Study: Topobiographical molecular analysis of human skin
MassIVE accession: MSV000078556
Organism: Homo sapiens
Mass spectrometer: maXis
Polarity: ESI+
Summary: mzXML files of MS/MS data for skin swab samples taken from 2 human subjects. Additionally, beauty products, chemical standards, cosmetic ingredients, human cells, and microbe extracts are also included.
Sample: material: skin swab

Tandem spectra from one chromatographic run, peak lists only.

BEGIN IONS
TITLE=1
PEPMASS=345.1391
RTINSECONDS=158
211.0746 999
309.1126 539
225.0911 375
291.0993 326
292.1002 202
212.0759 153
181.0513 134
263.1065 134
273.0924 134
105.0324 120
205.0670 120
202.0779 119
178.0779 99
229.0644 96
281.1140 94
253.0842 85
140.0619 82
182.0497 77
245.0960 75
310.1138 75
165.0722 71
153.0712 68
185.1663 66
227.0875 66
231.0820 66
155.0834 65
181.0842 65
215.0853 65
END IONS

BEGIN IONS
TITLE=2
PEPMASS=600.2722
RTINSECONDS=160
249.1121 999
267.1221 566
250.1143 161
251.1259 126
268.1255 85
204.0755 76
159.0804 75
187.0764 67
216.0822 62
219.0967 62
203.0663 59
199.0715 56
269.1314 55
128.0625 43
192.0748 41
201.0795 41
249.1638 41
367.1246 40
123.0878 38
324.1544 38
561.3757 36
263.1054 35
266.1520 35
339.6631 35
98.9712 33
143.0471 33
180.0898 33
181.0508 33
END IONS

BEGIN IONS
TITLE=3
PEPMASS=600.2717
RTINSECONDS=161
249.1114 999
267.1221 344
268.1317 119
251.1267 116
204.0783 112
250.1119 98
468.6903 98
598.6319 98
321.9211 94
295.1389 90
592.9638 90
162.1020 87
242.0939 87
391.1108 87
496.6906 87
253.1464 83
405.0854 83
105.0713 80
230.0623 80
401.1535 80
181.0856 76
207.1019 76
161.0860 72
188.0939 72
193.0820 72
206.0104 72
216.0781 72
225.1105 72
END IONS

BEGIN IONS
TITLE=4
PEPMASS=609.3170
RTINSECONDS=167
591.3611 999
267.1608 647
133.0849 605
365.1403 506
520.7967 408
592.3579 366
150.0602 352
241.1051 352
520.6878 352
137.0641 338
331.2227 338
343.0977 338
489.7277 338
237.1392 324
265.1422 324
466.1457 324
330.1165 309
497.6837 309
569.7634 309
589.3359 309
93.8685 295
107.0450 295
203.0505 295
327.1395 295
327.1970 295
379.1642 295
389.1082 295
560.5329 295
END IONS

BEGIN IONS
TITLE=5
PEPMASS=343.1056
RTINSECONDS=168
181.0489 999
163.0753 258
182.0515 251
137.0595 185
325.0920 157
199.0599 130
185.1141 118
297.1147 112
97.0293 93
110.0353 86
140.0438 86
155.0673 85
327.0848 80
109.0288 67
317.1339 64
341.2660 64
343.1005 52
165.1639 50
138.0649 47
219.0971 47
187.0791 45
247.9194 45
173.0777 43
161.0607 41
207.1362 41
153.0565 40
200.1107 40
233.1544 40
END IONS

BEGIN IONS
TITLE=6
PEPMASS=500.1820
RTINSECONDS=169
181.0489 999
343.0999 287
497.2355 159
344.1111 156
182.0509 142
325.0854 142
337.0961 135
133.1013 128
426.2464 111
313.1422 100
181.0936 97
231.0644 97
199.0619 90
97.0639 86
415.1159 86
468.5739 83
95.0491 80
417.0731 76
483.9720 76
131.0449 73
144.0761 73
155.0720 73
287.1432 73
338.1047 73
418.1254 73
460.0743 73
150.9650 69
193.1260 69
END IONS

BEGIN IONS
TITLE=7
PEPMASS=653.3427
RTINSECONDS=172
653.3373 999
650.3931 84
651.3301 78
181.0502 72
635.3829 65
261.1147 51
157.0889 49
193.0984 49
373.1949 49
221.1399 48
509.1219 48
151.0359 44
485.1100 44
633.3719 44
213.0842 42
137.0501 40
173.0568 40
180.0731 40
182.0956 40
382.1470 40
547.0352 40
297.1472 38
321.1261 38
438.6744 38
609.3372 38
170.0777 36
212.1218 36
277.1220 36
END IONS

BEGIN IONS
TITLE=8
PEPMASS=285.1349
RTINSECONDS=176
111.1188 999
107.0840 824
283.1159 800
121.1059 774
175.0829 724
153.1256 700
185.0506 674
246.0478 650
261.1001 650
193.0542 600
269.1413 600
125.0564 575
195.1010 575
243.0723 575
244.0187 575
122.0598 550
132.1077 550
149.0972 550
158.0297 550
192.0445 550
225.1134 550
229.1102 550
243.1498 550
245.1006 550
135.0848 525
151.9976 525
189.0421 525
201.0778 525
END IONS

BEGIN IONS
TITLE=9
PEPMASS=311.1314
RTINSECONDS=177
237.0895 999
293.1208 774
211.0759 728
311.1281 649
291.0996 495
275.1074 420
238.0937 375
189.0724 350
219.0853 296
249.0888 266
263.1049 258
191.0844 233
292.0962 233
190.0789 216
309.1684 216
225.0917 212
202.0802 191
218.0724 191
267.1014 183
128.0618 175
165.0696 162
228.0910 162
294.1227 162
226.0817 158
166.0741 154
200.0720 154
223.0752 150
250.0872 150
END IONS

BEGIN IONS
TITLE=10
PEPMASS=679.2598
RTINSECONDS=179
351.1203 999
349.1032 332
352.1237 289
350.1078 111
237.0951 71
383.0567 58
291.0983 56
512.6794 51
516.7796 51
517.6975 51
185.0857 50
512.1743 48
342.1554 46
365.1297 43
221.0540 41
597.3091 41
600.2183 41
200.0767 40
312.1246 40
330.1500 40
331.0922 40
511.6674 40
163.0785 38
223.0805 38
369.1281 38
184.0512 37
202.0572 37
283.0009 37
END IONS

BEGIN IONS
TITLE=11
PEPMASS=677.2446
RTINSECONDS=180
349.1030 999
351.1190 886
329.1393 328
352.1221 303
350.1102 226
510.1630 124
293.1100 116
237.0943 99
323.0563 99
235.0797 96
511.6621 85
674.8999 80
256.0298 77
674.9515 77
139.0473 74
349.1859 74
131.0527 72
191.0790 72
212.0736 72
356.1040 72
220.0827 69
234.1329 69
265.1215 69
369.1416 69
211.0748 66
311.1251 66
348.1202 66
349.0585 66
END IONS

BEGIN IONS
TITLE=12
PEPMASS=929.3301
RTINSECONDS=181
603.2071 999
604.2050 424
265.1078 145
349.1602 133
440.1429 130
352.1881 117
353.1851 117
330.1021 107
441.1461 107
353.1604 104
351.1701 98
401.1534 95
913.5199 79
147.0453 73
211.0721 73
236.1002 73
354.1798 73
598.2386 73
768.2092 73
166.0917 70
205.1125 66
561.2182 66
641.2320 66
155.0672 63
161.0684 63
243.0291 63
764.2358 63
925.0103 63
END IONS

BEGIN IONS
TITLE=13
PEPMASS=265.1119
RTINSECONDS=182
205.0840 999
173.0624 954
249.1505 910
123.0834 720
190.0573 617
263.1240 529
263.0023 440
232.0721 426
145.0587 396
187.0140 396
209.1872 396
131.0405 382
217.0790 382
107.0862 367
235.1076 367
132.0506 352
249.0666 352
250.1597 352
168.1103 338
262.1551 338
109.1057 323
129.0544 323
173.0961 323
184.0460 323
263.0830 323
210.1632 308
245.1102 308
111.0414 294
END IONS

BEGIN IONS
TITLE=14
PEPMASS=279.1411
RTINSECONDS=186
279.1389 999
237.0901 578
211.0767 265
107.0487 257
251.1031 164
219.0822 149
223.0695 145
226.0833 145
199.0783 142
201.0695 138
262.1346 127
203.0864 119
268.0903 119
155.0845 112
236.1330 112
166.0818 108
261.1331 108
141.0756 97
238.1080 97
277.1301 97
139.0287 93
152.0614 93
258.0605 93
118.0669 89
195.0801 89
115.0874 86
132.0552 86
147.0815 86
END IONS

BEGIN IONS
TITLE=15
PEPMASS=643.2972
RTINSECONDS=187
211.0753 999
311.1259 687
329.1379 365
297.1482 333
312.1280 315
279.1374 237
225.0895 184
280.1411 174
212.0849 166
237.0871 163
291.1089 142
330.1396 138
261.1295 131
298.1569 128
313.1327 128
253.0874 120
234.0954 110
293.1185 110
223.0735 106
319.1732 106
526.9719 106
275.1003 99
301.1568 99
103.0473 92
210.0681 92
333.2122 92
146.0686 89
257.1383 89
END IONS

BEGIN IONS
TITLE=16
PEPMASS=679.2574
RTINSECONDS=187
351.1192 999
352.1259 400
137.0611 120
369.1310 101
353.1921 98
237.1605 92
341.2073 86
151.0407 82
318.6937 82
351.2122 82
355.1742 82
512.6815 82
354.2231 79
498.2690 79
435.2042 76
465.1459 76
323.6963 73
397.2328 73
144.1215 70
204.0716 70
247.0842 70
328.1505 70
353.1222 70
365.1006 70
496.2385 70
132.0939 67
207.0589 67
258.0539 67
END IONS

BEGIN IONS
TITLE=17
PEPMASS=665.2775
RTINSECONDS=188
351.1200 999
352.1230 404
351.2165 165
337.1366 151
157.1013 143
182.0560 125
337.0975 114
137.0594 95
323.1938 95
339.1726 95
239.0891 92
333.1394 92
511.1625 84
574.7474 84
105.9780 81
312.1017 81
337.1869 81
339.1429 81
645.5281 81
225.1223 77
267.1227 77
283.1080 77
307.1585 77
353.1285 77
375.2062 77
416.6915 77
505.6960 77
620.3402 77
END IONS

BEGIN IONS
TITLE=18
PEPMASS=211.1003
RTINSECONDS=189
149.0599 999
105.0337 446
150.0643 129
151.1163 65
191.1032 60
106.0366 46
193.0844 46
151.0760 36
168.0662 33
192.0250 33
121.0754 30
167.0060 30
125.9986 29
153.1713 29
109.9231 28
186.1284 28
197.1193 28
107.0836 26
END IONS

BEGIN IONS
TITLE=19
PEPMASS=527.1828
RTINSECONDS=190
181.0487 999
343.1020 337
153.0554 285
185.0817 252
325.0885 213
199.0593 158
344.1025 152
140.0454 125
154.0635 106
365.1443 106
172.0693 94
183.0437 85
326.0984 85
241.0677 82
275.0881 82
125.0562 79
149.0582 79
182.0573 76
184.1023 76
133.0828 73
523.7720 73
163.0753 70
292.0453 70
293.1063 70
383.0876 70
139.0401 67
255.0920 67
265.1407 67
END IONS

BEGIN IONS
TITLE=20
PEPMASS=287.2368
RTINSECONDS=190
184.1700 999
185.1701 198
285.2752 89
168.0559 81
155.1635 71
194.1273 69
110.1067 66
143.1444 61
121.0667 56
136.0023 56
165.0693 53
187.1632 53
223.1296 53
258.0934 53
163.0727 51
193.0540 51
229.0950 51
244.0806 51
271.1210 51
163.1489 48
183.0329 48
249.1415 48
153.0643 43
199.1039 41
END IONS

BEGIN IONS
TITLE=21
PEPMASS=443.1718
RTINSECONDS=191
233.0775 999
437.2359 122
99.0424 108
177.1123 94
426.2424 94
234.0821 77
441.2349 72
252.1318 70
441.1261 68
233.1301 63
443.1655 63
145.1037 61
230.1158 61
275.1363 61
415.2155 61
105.0671 59
109.0329 59
164.1052 59
231.0922 59
282.1286 59
307.1808 59
412.7560 59
427.2607 59
133.0841 56
285.1650 56
241.1341 54
255.1303 54
261.1032 54
END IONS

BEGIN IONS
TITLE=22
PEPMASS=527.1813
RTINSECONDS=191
181.0491 999
185.0794 381
153.0537 280
343.1017 178
199.0623 155
182.0519 132
325.0901 130
283.1681 127
110.0366 104
344.1064 81
326.0941 76
138.0293 74
134.0940 71
388.1163 69
425.2125 66
154.0611 64
155.0992 64
275.0899 64
209.1468 61
233.0832 61
311.1154 61
349.1896 61
184.0728 58
277.1250 58
310.0223 58
377.7367 58
457.1790 58
140.0433 56
END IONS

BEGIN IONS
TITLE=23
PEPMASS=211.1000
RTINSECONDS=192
149.0600 999
105.0339 456
150.0616 190
151.0763 65
106.0401 52
166.0337 37
181.1203 30
135.0788 29
173.1299 29
111.0810 28
130.9834 28
139.0402 28
99.0424 27
193.1174 27
133.0966 25
175.1211 24
185.9793 24
END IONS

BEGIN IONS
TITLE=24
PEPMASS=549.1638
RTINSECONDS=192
549.1572 999
337.1049 224
365.1385 73
519.0056 67
206.1215 63
115.0510 61
338.1768 54
465.5702 54
132.1007 50
489.9516 50
546.1655 50
177.1105 48
233.0767 48
508.9767 48
546.7883 48
208.1617 46
267.1535 46
539.5045 46
135.0515 44
227.1612 44
321.1258 44
338.1055 44
517.9824 44
542.6215 44
183.0518 42
210.9187 42
248.9126 42
332.1856 42
END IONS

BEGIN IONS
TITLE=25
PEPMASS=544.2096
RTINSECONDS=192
181.0502 999
343.1035 352
185.0829 284
337.1052 255
153.0545 223
199.0603 216
233.0782 190
200.0640 187
177.1147 133
182.0557 126
325.0945 122
371.2193 111
157.0863 104
316.7020 104
446.1511 101
235.1195 97
481.0283 97
154.0634 93
393.7098 90
501.2945 90
89.0583 86
126.0611 86
155.0694 86
284.1760 86
459.7458 86
507.5058 86
183.0626 83
195.1176 83
END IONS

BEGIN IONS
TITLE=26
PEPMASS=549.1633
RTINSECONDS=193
549.1604 999
337.1006 186
519.0282 143
233.0826 115
526.9987 107
547.2487 103
115.0638 99
169.0394 99
182.0526 95
245.1441 95
285.1118 95
177.1095 91
197.0145 91
532.9991 91
227.0923 87
297.1401 87
338.1874 87
546.2770 87
173.1246 83
225.0894 83
237.0042 83
545.2970 83
153.0558 79
185.0856 79
245.0476 79
292.1542 79
308.7703 79
319.9014 79
END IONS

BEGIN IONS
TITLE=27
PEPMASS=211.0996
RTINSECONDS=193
149.0595 999
105.0335 471
150.0630 202
192.0883 45
110.1004 39
208.0670 36
105.0691 33
123.0423 33
133.0929 33
141.0991 33
193.0900 33
149.0971 32
182.0418 32
200.0443 32
106.0360 30
151.0700 30
109.1055 29
136.0858 27
151.1115 27
167.1448 27
143.9939 26
END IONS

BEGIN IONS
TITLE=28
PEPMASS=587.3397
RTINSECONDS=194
587.3350 999
584.3647 672
578.3251 663
575.8467 540
576.3424 459
576.8511 459
503.2428 279
585.3190 279
129.0939 246
135.0765 237
579.3368 237
532.9625 213
133.0862 205
190.1398 205
324.2437 205
393.2090 205
568.0368 205
163.0753 197
243.1436 188
259.1088 188
263.1343 188
329.1921 188
337.1867 188
438.1496 188
439.1740 188
536.8019 188
215.0242 180
283.1447 180
END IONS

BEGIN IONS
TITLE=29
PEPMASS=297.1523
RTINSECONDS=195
133.0653 999
279.1367 881
257.2469 676
237.0923 562
131.0494 538
280.1372 380
107.0484 357
177.0906 357
199.0761 289
277.1540 209
212.0795 192
238.0957 192
239.2370 192
123.1200 178
223.0727 172
258.2520 155
197.0640 151
211.0746 148
255.1002 145
105.0670 138
193.1188 138
167.0824 128
253.1316 118
275.2576 108
279.1007 108
279.1929 108
149.1369 98
223.1734 98
END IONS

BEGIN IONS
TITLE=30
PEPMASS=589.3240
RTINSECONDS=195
589.3204 999
578.3196 441
586.8311 435
587.3353 257
578.8200 242
437.2418 152
579.3290 128
177.1132 104
349.1811 89
218.1188 83
363.1942 81
337.2051 75
233.0785 72
545.7941 72
209.1583 69
238.1657 69
261.0743 69
283.1779 69
295.0977 69
307.1132 69
315.1613 69
358.1366 69
587.7223 69
144.0642 66
283.2552 66
298.1521 66
327.2072 66
368.1651 66
END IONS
